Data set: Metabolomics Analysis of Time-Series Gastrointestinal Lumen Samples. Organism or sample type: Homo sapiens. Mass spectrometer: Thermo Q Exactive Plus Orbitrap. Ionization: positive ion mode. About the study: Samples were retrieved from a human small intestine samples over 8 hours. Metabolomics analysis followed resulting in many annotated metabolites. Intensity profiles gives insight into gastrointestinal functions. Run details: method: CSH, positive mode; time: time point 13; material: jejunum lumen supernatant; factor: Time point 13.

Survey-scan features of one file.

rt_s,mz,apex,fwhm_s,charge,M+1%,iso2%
280,705.510,1.3e5,2,-,-,-
280,415.274,2.1e5,30,-,-,-
281,766.538,1.4e5,4,-,-,-
281,142.004,3.5e5,6,-,-,-
281,755.560,1.9e5,6,-,-,-
281,339.291,1.2e5,3,-,-,-
282,612.559,1.9e5,4,1,47,-
282,198.197,1.3e5,11,-,-,-
282,368.390,1.2e5,3,-,-,-
282,717.595,5.0e5,3,1,48,-
282,385.348,3.2e5,3,1,27,-
283,411.364,3.2e5,4,1,36,-
283,214.113,1.8e5,17,-,-,-
283,397.348,1.5e5,3,-,-,-
283,214.149,6.3e5,8,-,-,-
283,984.724,2.2e5,6,-,-,-
283,770.572,1.2e5,3,1,70,-
284,214.030,5.0e5,5,-,-,-
284,978.765,2.1e5,5,1,63,-
284,214.064,1.6e5,3,-,-,-
284,512.506,6.7e5,13,-,-,-
284,958.650,1.8e5,3,1,28,-
284,1006.794,1.3e5,4,1,78,-
284,796.511,1.2e5,1,-,-,-
284,554.517,5.7e5,5,1,40,-
284,636.499,4.1e5,5,1,46,-
284,806.540,3.1e5,5,1,47,-
284,963.606,2.8e5,3,-,-,-
284,196.181,1.9e5,15,-,-,-
284,158.035,1.2e5,12,-,-,-
285,812.592,4.5e5,4,1,51,21
285,214.110,3.0e5,18,-,-,-
285,754.526,1.6e5,5,1,26,-
285,788.631,6.7e5,4,1,47,17
286,187.058,2.1e5,32,-,-,-
286,983.720,2.1e5,7,-,-,-
286,810.613,1.3e5,4,1,78,-
286,214.116,1.5e5,6,-,-,-
287,513.509,2.3e5,13,-,-,-
287,409.348,1.7e5,3,1,21,-
287,436.329,1.7e5,3,-,-,-
288,131.163,6.3e5,12,-,-,-
288,172.207,1.8e5,60,-,-,-
289,756.557,3.0e5,5,1,45,-
290,725.560,2.3e5,4,1,42,-
290,196.162,1.2e5,11,-,-,-
290,884.610,2.1e5,4,1,56,-
290,577.522,1.4e5,5,-,-,-
291,213.228,1.5e5,13,-,-,-
291,214.958,1.5e5,15,-,-,-
291,198.178,3.1e5,54,-,-,-
291,138.092,1.2e5,4,-,-,-
292,225.197,1.8e5,16,-,-,-
292,383.365,1.6e5,4,-,-,-
292,239.226,1.3e5,5,-,-,-
292,472.904,1.9e5,9,-,-,-
292,540.891,1.4e5,8,-,-,-
293,862.629,7.7e5,3,1,42,11
293,480.397,2.3e5,24,-,-,-
293,158.035,1.4e5,18,-,-,-
293,934.651,3.6e5,2,1,59,-
293,466.887,1.2e5,4,-,-,-
293,211.194,1.2e5,3,-,-,-
293,770.575,1.2e5,3,-,-,-
294,806.574,4.7e5,4,1,54,22
294,576.501,2.9e5,5,-,-,-
294,880.594,1.6e5,4,-,-,-
294,560.506,1.5e5,2,-,-,-
294,214.113,1.4e5,12,-,-,-
294,939.606,1.4e5,3,1,59,-
294,214.034,6.8e5,20,-,-,-
294,297.263,1.4e5,7,-,-,-
294,652.554,1.2e5,5,-,-,-
295,150.027,2.1e5,12,-,-,-
295,294.244,1.5e5,6,-,-,-
295,210.059,1.3e5,9,-,-,-
295,627.537,6.5e5,4,1,38,8
295,904.595,5.9e5,4,1,54,16
295,509.404,2.4e5,3,1,46,-
295,140.069,2.2e5,4,-,-,-
295,214.068,2.2e5,3,-,-,-
295,614.411,1.5e5,6,-,-,-
295,783.577,1.4e5,6,-,-,-
296,236.169,4.5e5,7,-,-,-
296,536.506,3.7e5,4,1,44,-
296,796.596,3.6e5,4,1,55,-
296,142.004,3.6e5,17,-,-,-
296,909.550,2.8e5,3,1,62,-
296,554.517,2.7e5,6,1,51,-
296,887.568,2.7e5,4,1,54,-
296,776.584,2.3e5,4,1,51,-
296,760.595,1.8e5,4,-,-,-
296,429.374,1.5e5,7,-,-,-
296,338.343,5.9e5,7,1,29,-
296,288.923,5.8e5,45,-,-,-
296,655.528,5.0e5,3,1,35,-
296,282.280,4.6e5,8,-,-,-
296,677.510,3.6e5,3,1,48,-
296,220.935,2.9e5,20,-,-,-
296,755.560,2.9e5,6,-,-,-
296,578.517,2.5e5,4,1,40,-
296,421.345,2.5e5,3,-,-,-
296,151.097,2.2e5,118,-,-,-
296,801.552,2.0e5,3,1,54,-
296,298.275,1.8e5,7,-,-,-
296,494.413,1.7e5,15,-,-,-
296,346.882,1.5e5,14,-,-,-
296,366.374,1.4e5,7,-,-,-
296,214.120,1.2e5,7,-,-,-
296,291.244,1.2e5,12,-,-,-
296,603.538,1.9e5,5,-,-,-
296,551.505,1.8e5,2,-,-,-
296,196.180,1.6e5,6,-,-,-
296,672.555,1.4e5,3,-,-,-
297,625.554,7.8e5,3,1,39,-
297,700.572,7.4e5,5,1,48,-
297,733.611,6.4e5,3,1,65,-
297,960.667,3.4e5,3,1,52,14
297,602.514,3.0e5,4,1,22,-
297,965.622,2.2e5,3,1,61,-
297,758.572,2.1e5,3,1,40,-
297,263.238,2.0e5,3,-,-,-
297,355.286,3.7e5,3,-,-,-
297,722.557,2.3e5,4,1,45,-
297,278.894,1.9e5,15,-,-,-
297,214.065,1.8e5,6,-,-,-
297,337.275,1.7e5,2,-,-,-
297,215.106,1.2e5,6,-,-,-
297,368.390,1.2e5,2,-,-,-
298,356.911,2.6e5,21,-,-,-
298,359.328,1.5e5,16,-,-,-
298,574.484,1.2e5,6,-,-,-
298,397.383,1.2e5,3,-,-,-
299,433.346,2.4e5,3,-,-,-
299,720.556,2.0e5,3,-,-,-
299,281.268,1.2e5,9,-,-,-
299,362.928,4.3e5,22,-,-,-
299,626.484,2.5e5,2,1,54,-
299,598.452,2.4e5,3,1,47,-
300,603.408,3.7e5,3,1,39,-
300,415.274,2.0e5,9,-,-,-
300,218.921,1.5e5,11,-,-,-
300,472.904,2.2e5,9,-,-,-
300,424.898,1.7e5,11,-,-,-
300,466.887,1.6e5,9,-,-,-
301,430.915,4.3e5,20,-,-,-
301,216.924,4.2e5,19,-,-,-
301,1210.817,1.3e5,4,1,66,-
301,535.438,3.9e5,4,1,39,-
301,580.496,2.1e5,3,1,45,-
301,294.940,2.0e5,20,-,-,-
301,1215.773,1.7e5,3,1,99,-
301,379.356,1.2e5,3,-,-,-
302,420.887,2.5e5,10,-,-,-
302,540.892,1.8e5,9,-,-,-
302,196.160,1.6e5,8,-,-,-
302,534.875,1.4e5,7,-,-,-
302,557.420,1.3e5,4,-,-,-
302,158.020,1.2e5,5,-,-,-
302,1231.746,1.2e5,2,1,87,-
302,803.546,1.2e5,3,-,-,-
302,258.151,1.2e5,6,-,-,-
302,782.573,3.1e5,5,1,52,-
302,352.899,2.5e5,19,-,-,-
302,786.576,1.9e5,4,1,56,-
302,217.106,1.3e5,6,-,-,-
302,252.047,1.2e5,6,-,-,-
303,705.594,5.5e5,4,1,42,16
303,429.242,4.7e5,7,1,34,-
303,532.472,3.9e5,4,1,35,-
303,510.490,2.8e5,3,1,34,-
303,488.874,1.7e5,9,-,-,-
303,225.210,2.0e5,10,-,-,-
304,418.370,7.9e5,4,1,30,-
304,463.428,4.4e5,4,1,33,-
304,158.965,2.8e5,11,-,-,-
304,808.590,1.9e5,3,-,-,-
304,505.475,1.6e5,3,-,-,-
304,239.226,1.2e5,4,-,-,-
304,700.575,1.5e5,3,-,-,-
305,722.557,2.5e5,4,1,42,-
305,562.522,1.3e5,3,-,-,-
306,449.339,2.4e5,8,-,-,-
306,214.035,6.0e5,3,-,-,-
306,788.592,2.7e5,3,1,44,-
306,214.143,1.4e5,3,-,-,-
306,746.572,1.4e5,3,-,-,-
307,139.124,6.5e5,37,-,-,-
307,939.605,2.1e5,5,-,-,-
307,180.103,1.4e5,8,-,-,-
307,780.554,4.1e5,5,1,58,-
307,797.534,2.9e5,5,1,64,-
307,943.538,1.7e5,7,-,-,-
307,839.052,1.4e5,2,-,-,-
308,214.071,3.1e5,24,-,-,-
308,803.050,1.6e5,4,2,118,-
308,836.543,1.4e5,5,-,-,-
308,1131.863,5.0e5,3,2,128,-
308,179.651,4.2e5,4,-,-,-
308,1165.860,2.4e5,2,1,71,-
308,1126.848,2.1e5,2,2,88,-
308,804.554,2.1e5,4,-,-,-
308,350.295,2.1e5,3,-,-,-
308,801.546,2.0e5,3,-,-,-
308,1087.882,1.8e5,2,-,-,-
308,196.181,1.8e5,6,-,-,-
308,625.554,1.6e5,4,-,-,-
308,766.554,1.6e5,4,-,-,-
308,1161.344,1.4e5,3,2,104,-
308,1524.149,1.4e5,3,1,108,51
308,185.141,1.4e5,4,-,-,-
308,1200.352,1.3e5,3,-,-,-
308,179.897,1.3e5,4,-,-,-
309,184.074,7.2e5,4,-,-,-
309,773.569,5.8e5,5,2,95,-
309,717.939,3.4e5,5,1,44,-
309,717.230,2.8e5,4,1,40,-
309,842.059,2.5e5,6,-,-,-
309,876.053,2.0e5,5,2,116,-
309,623.389,1.8e5,4,1,36,-
309,775.647,1.5e5,3,-,-,-
309,179.646,5.9e5,4,-,-,-
309,808.066,4.0e5,5,-,-,-
309,768.556,2.5e5,5,2,91,-
309,934.650,2.1e5,4,-,-,-
309,736.567,1.8e5,4,2,115,-
309,799.535,1.7e5,3,-,-,-
309,125.000,1.5e5,4,-,-,-
309,837.045,1.4e5,4,2,130,-
309,718.251,1.3e5,4,-,-,-
309,869.536,1.3e5,3,-,-,-
309,755.549,8.0e5,5,1,47,-
309,1434.178,7.1e5,3,1,81,48
309,135.102,6.7e5,15,-,-,-
309,875.551,5.0e5,6,1,46,-
309,556.532,3.5e5,4,1,41,-
309,184.890,3.1e5,5,-,-,-
309,1166.356,3.0e5,2,-,-,-
309,809.569,2.9e5,4,-,-,-
309,785.592,2.9e5,4,-,-,-
309,384.372,2.1e5,4,-,-,-
309,409.385,2.0e5,3,1,30,-
309,184.896,1.9e5,5,-,-,-
309,770.560,1.9e5,4,-,-,-
309,1087.378,1.8e5,3,-,-,-
309,805.055,1.7e5,4,-,-,-
309,1128.350,1.6e5,3,-,-,-
309,729.084,1.2e5,3,-,-,-
310,841.557,3.1e5,5,-,-,-
310,802.550,2.4e5,2,-,-,-
311,383.368,5.7e5,5,-,-,-
311,214.151,5.0e5,5,-,-,-
311,196.160,1.6e5,22,-,-,-
311,214.065,1.6e5,6,-,-,-
312,960.666,3.5e5,4,1,53,16
312,965.622,2.7e5,4,1,42,-
312,258.099,1.8e5,15,-,-,-
312,764.568,1.7e5,6,-,-,-
312,458.438,1.7e5,3,-,-,-
313,214.068,1.4e5,4,-,-,-
313,554.517,5.3e5,4,1,37,-
313,435.361,3.2e5,4,-,-,-
313,476.388,1.6e5,4,-,-,-
314,395.369,2.0e5,3,-,-,-
314,576.499,4.4e5,4,1,35,-
314,772.590,2.5e5,7,1,44,-
314,624.421,2.3e5,4,-,-,-
314,415.274,2.0e5,12,-,-,-
314,720.557,2.0e5,4,-,-,-
314,422.328,1.8e5,10,-,-,-
314,466.887,1.7e5,18,-,-,-
314,694.499,6.4e5,4,1,49,14
314,652.452,5.6e5,4,1,48,-
314,607.394,4.6e5,4,1,40,-
314,629.376,1.8e5,4,-,-,-
315,708.515,6.1e5,3,1,54,14
315,586.441,3.9e5,3,1,43,-
315,673.546,2.6e5,4,1,62,-
315,198.196,1.3e5,7,-,-,-
315,630.380,1.2e5,2,-,-,-
315,687.562,2.7e5,3,1,44,-
315,631.499,2.1e5,3,-,-,-
315,509.506,2.0e5,4,-,-,-
315,158.035,1.2e5,8,-,-,-
316,214.110,2.2e5,15,-,-,-
316,610.579,2.2e5,5,-,-,-
316,196.180,1.6e5,14,-,-,-
316,214.957,1.5e5,3,-,-,-
316,213.228,1.3e5,6,-,-,-
316,159.027,1.2e5,32,-,-,-
317,135.102,6.5e5,12,-,-,-
317,180.103,1.3e5,14,-,-,-
317,472.904,2.2e5,17,-,-,-
318,409.385,2.1e5,2,1,19,-
318,540.891,1.9e5,18,-,-,-
318,192.139,1.8e5,22,-,-,-
318,724.573,2.7e5,4,1,54,-
318,702.591,2.0e5,2,-,-,-
318,746.573,1.9e5,5,1,27,-
318,488.874,1.6e5,13,-,-,-
318,427.395,1.3e5,3,-,-,-
318,778.555,1.2e5,4,-,-,-
319,214.106,3.9e5,9,-,-,-
319,198.197,1.5e5,6,-,-,-
319,214.125,1.2e5,3,-,-,-
319,430.382,5.6e5,4,1,43,-
319,356.911,2.7e5,18,-,-,-
319,214.113,2.2e5,5,-,-,-
320,214.035,6.3e5,4,-,-,-
320,214.151,4.0e5,4,-,-,-
320,777.552,2.4e5,5,-,-,-
320,294.940,2.1e5,18,-,-,-
320,452.364,1.9e5,5,1,21,-
320,383.365,1.2e5,6,-,-,-
320,436.329,1.8e5,16,-,-,-
320,556.532,1.8e5,4,1,39,-
320,196.162,1.4e5,13,-,-,-
320,237.077,1.2e5,12,-,-,-
320,424.898,1.8e5,16,-,-,-
321,429.242,3.4e5,12,1,29,-
321,534.875,1.5e5,15,-,-,-
321,578.514,1.3e5,4,-,-,-
321,278.894,1.9e5,16,-,-,-
321,318.242,1.6e5,21,-,-,-
322,320.257,2.6e5,20,-,-,-
323,546.488,1.9e5,5,-,-,-
323,218.921,1.6e5,18,-,-,-
323,180.160,1.6e5,6,-,-,-
324,396.421,1.6e5,4,-,-,-
324,494.413,2.0e5,21,-,-,-
324,524.506,1.8e5,4,3,53,-
324,416.375,1.2e5,4,-,-,-
325,214.036,5.5e5,5,-,-,-
325,214.151,5.5e5,2,-,-,-
325,420.887,2.6e5,18,-,-,-
325,608.879,1.5e5,14,-,-,-
325,511.414,1.4e5,4,1,32,-
325,530.863,1.2e5,2,-,-,-
325,554.516,1.4e5,2,-,-,-
325,536.506,1.3e5,3,-,-,-
326,362.928,4.3e5,19,-,-,-
326,352.899,2.5e5,19,-,-,-
326,758.572,1.9e5,3,-,-,-
326,158.965,2.3e5,19,-,-,-
326,768.592,5.7e5,5,1,43,-
326,784.589,4.2e5,5,1,37,27
326,489.432,3.9e5,5,1,38,-
326,664.530,3.0e5,3,1,31,-
326,772.589,2.6e5,4,1,44,-
326,570.548,2.5e5,4,1,37,-
326,590.516,1.7e5,5,1,32,-
326,1094.724,1.4e5,4,1,69,-
326,726.590,1.4e5,2,-,-,-
326,346.882,1.3e5,2,-,-,-
326,588.502,1.3e5,3,-,-,-
326,887.567,1.2e5,2,-,-,-
327,139.124,6.3e5,18,-,-,-
327,605.553,6.2e5,3,1,40,-
327,288.923,5.6e5,19,-,-,-
327,774.612,5.0e5,3,1,44,-
327,568.496,4.1e5,3,1,36,-
327,770.618,4.0e5,4,1,39,-
327,282.280,3.7e5,12,1,17,-
327,882.610,3.4e5,4,1,50,-
327,794.609,3.0e5,4,1,63,-
327,779.567,2.3e5,3,1,59,-
327,150.027,2.2e5,27,-,-,-
327,357.301,2.1e5,2,-,-,-
327,865.584,2.1e5,3,1,24,-
327,279.233,1.8e5,5,-,-,-
327,416.318,1.8e5,3,-,-,-
327,336.252,1.5e5,21,-,-,-
327,198.197,1.4e5,5,-,-,-
327,239.226,1.3e5,18,-,-,-
327,339.346,1.3e5,5,-,-,-
327,592.532,2.1e5,4,-,-,-
327,138.128,1.5e5,2,-,-,-
327,211.194,1.4e5,5,-,-,-
327,398.899,1.3e5,4,-,-,-
328,698.575,2.9e5,4,1,48,-
328,220.935,2.9e5,18,-,-,-
328,196.181,1.8e5,16,-,-,-
328,414.870,1.2e5,4,-,-,-
328,607.394,5.5e5,4,1,54,-
328,798.605,3.9e5,4,1,57,-
328,538.522,3.2e5,3,1,33,-
328,624.420,3.0e5,4,1,44,-
328,786.648,1.5e5,3,-,-,-
328,810.604,1.3e5,4,-,-,-
329,694.499,5.4e5,4,1,51,-
329,708.514,4.5e5,4,1,63,-
329,216.924,4.3e5,19,-,-,-
329,430.915,4.2e5,19,-,-,-
329,652.452,3.2e5,4,1,50,-
329,140.069,2.7e5,6,-,-,-
329,1258.791,2.4e5,2,1,48,-
329,788.591,2.3e5,2,-,-,-
329,520.438,1.8e5,4,-,-,-
329,890.662,1.6e5,2,-,-,-
329,217.106,1.6e5,11,-,-,-
